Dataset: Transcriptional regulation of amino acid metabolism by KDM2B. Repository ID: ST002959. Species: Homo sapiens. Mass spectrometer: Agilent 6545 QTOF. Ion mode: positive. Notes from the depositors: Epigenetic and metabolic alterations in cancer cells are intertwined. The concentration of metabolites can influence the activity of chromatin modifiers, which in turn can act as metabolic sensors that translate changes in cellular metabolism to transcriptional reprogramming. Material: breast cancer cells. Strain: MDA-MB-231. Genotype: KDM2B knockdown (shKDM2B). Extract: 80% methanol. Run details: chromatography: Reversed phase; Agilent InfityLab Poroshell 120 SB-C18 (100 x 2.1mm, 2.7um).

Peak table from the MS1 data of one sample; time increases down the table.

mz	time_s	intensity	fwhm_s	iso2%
162.9886	1142	1.4e6	57	-
127.9790	1142	8.6e5	70	-
130.9625	1142	3.4e5	26	-
153.0333	1142	2.9e5	51	-
171.9891	1142	2.8e5	17	-
210.1958	1142	1.4e5	29	-
154.9553	1142	1.1e6	59	-
278.8875	1142	3.2e5	41	-
193.1693	1142	1.9e5	31	-
146.9735	1142	1.8e5	51	-
177.1379	1143	9.7e5	32	-
310.9136	1143	4.1e5	38	-
156.9522	1143	3.9e5	58	-
246.1959	1144	1.5e5	42	-
141.9581	1144	1.3e6	98	-
145.1694	1144	3.5e5	33	-
188.2113	1145	1.7e5	20	-
152.0083	1146	2.7e5	65	-
592.9396	1147	1.5e5	37	-
160.9896	1148	4.7e5	46	-
88.9688	1149	1.6e5	84	-
133.9594	1149	1.4e5	40	-
127.0343	1150	3.3e5	7	-
207.9657	1151	2.0e5	15	-
194.1171	1151	3.9e5	69	-
295.9272	1152	3.8e5	37	-
182.9945	1156	1.9e5	10	-
232.1799	1158	1.2e6	36	-
145.9895	1158	2.5e5	152	-
90.0916	1159	2.9e5	101	-
207.9657	1160	1.9e5	6	-
205.0025	1161	4.2e5	87	-
281.9111	1162	1.7e5	52	-
125.0388	1165	4.2e5	81	-
130.9874	1167	3.0e5	72	-
158.0960	1167	1.8e5	17	-
294.9187	1167	8.3e5	49	-
149.9971	1167	3.5e5	50	-
309.9062	1167	2.6e5	59	-
272.9162	1167	1.8e5	54	-
91.0392	1169	1.8e5	48	-
187.9703	1169	1.8e5	66	-
194.0070	1171	6.0e5	68	-
181.0283	1172	2.8e5	36	-
171.0331	1176	6.2e5	55	-
185.9735	1178	5.2e5	70	-
119.9866	1178	2.7e5	70	-
172.0319	1179	5.5e5	57	-
197.0054	1179	3.4e5	30	-
168.0073	1188	3.0e5	56	-
308.8982	1191	3.1e5	93	-
280.9032	1192	2.2e5	86	-
104.1071	1195	4.6e5	21	-
136.0213	1195	2.4e5	11	-
271.9082	1199	1.8e5	80	-
179.9914	1200	1.5e5	128	-
136.0614	1204	2.8e5	10	-
158.0960	1217	2.2e5	29	-
100.1122	1218	4.1e5	13	-
136.0213	1221	3.2e5	31	-
145.0492	1221	2.3e5	70	-
90.0917	1230	2.3e5	6	-
90.0553	1234	2.4e5	14	-
136.0615	1245	2.4e5	36	-
104.1071	1251	2.4e5	10	-
90.0916	1255	2.3e5	12	-
90.0553	1258	2.2e5	4	-
90.0916	1264	2.4e5	13	-
104.1072	1267	2.8e5	11	-
162.9683	1272	1.7e5	16	-
162.9910	1279	2.0e5	4	-
136.0213	1280	2.6e5	12	-
158.0960	1281	1.7e5	23	-
104.1071	1282	3.4e5	8	-
104.0707	1291	2.3e5	35	-
104.1071	1298	3.1e5	12	-
90.0553	1298	2.5e5	19	-
90.0916	1298	2.5e5	24	-
104.0707	1302	2.5e5	7	-
104.1071	1305	2.6e5	5	-
158.0960	1316	1.5e5	23	-
136.0213	1324	2.6e5	12	-
113.9637	1324	1.7e5	13	-
104.0707	1334	2.4e5	12	-
90.0553	1339	2.5e5	29	-
90.0553	1352	2.5e5	71	-
104.1072	1380	2.8e5	20	-
104.0707	1393	2.2e5	12	-
148.9758	1395	2.2e5	6	-
90.0916	1407	2.0e5	4	-
136.9892	1412	3.8e5	14	-
149.0119	1412	2.2e5	9	-
158.0960	1417	1.4e5	23	-
104.1072	1421	3.1e5	23	-
90.0917	1421	2.0e5	10	-
104.0707	1424	2.2e5	5	-
90.0553	1432	2.2e5	9	-
149.0119	1436	2.3e5	8	-
104.1072	1437	2.9e5	14	-
136.9891	1439	3.9e5	6	-
104.1072	1454	3.1e5	125	-
90.0553	1455	2.2e5	239	-
136.9529	1462	4.1e5	64	-
136.0616	1463	2.9e5	414	-
104.0707	1495	2.1e5	7	-
136.9529	1498	4.1e5	10	-
90.0917	1514	2.0e5	6	-
98.9844	1520	2.1e5	74	-
90.0917	1568	1.9e5	7	-
99.0442	1569	1.7e5	12	-
104.1072	1575	2.3e5	6	-
104.0707	1581	2.0e5	8	-
104.1072	1591	2.7e5	17	-
104.0707	1599	2.0e5	4	-
99.0442	1604	1.9e5	8	-
98.9844	1614	2.1e5	68	-
104.0707	1643	1.8e5	8	-
90.0553	1689	1.9e5	4	-
90.0553	1721	2.0e5	24	-
98.9844	1723	2.0e5	64	-
90.0916	1727	1.7e5	5	-
104.0707	1730	2.0e5	9	-
99.0442	1737	2.0e5	4	-
136.0213	1738	3.0e5	12	-
104.1072	1740	3.9e5	149	-
90.0553	1740	2.3e5	16	-
99.0442	1754	1.8e5	14	-
104.1072	1759	3.0e5	20	-
90.0553	1759	2.0e5	30	-
136.0616	1764	2.7e5	25	-
98.9844	1776	2.0e5	7	-
136.0214	1778	3.0e5	20	-
99.0442	1778	1.9e5	5	-
90.0916	1786	1.8e5	9	-
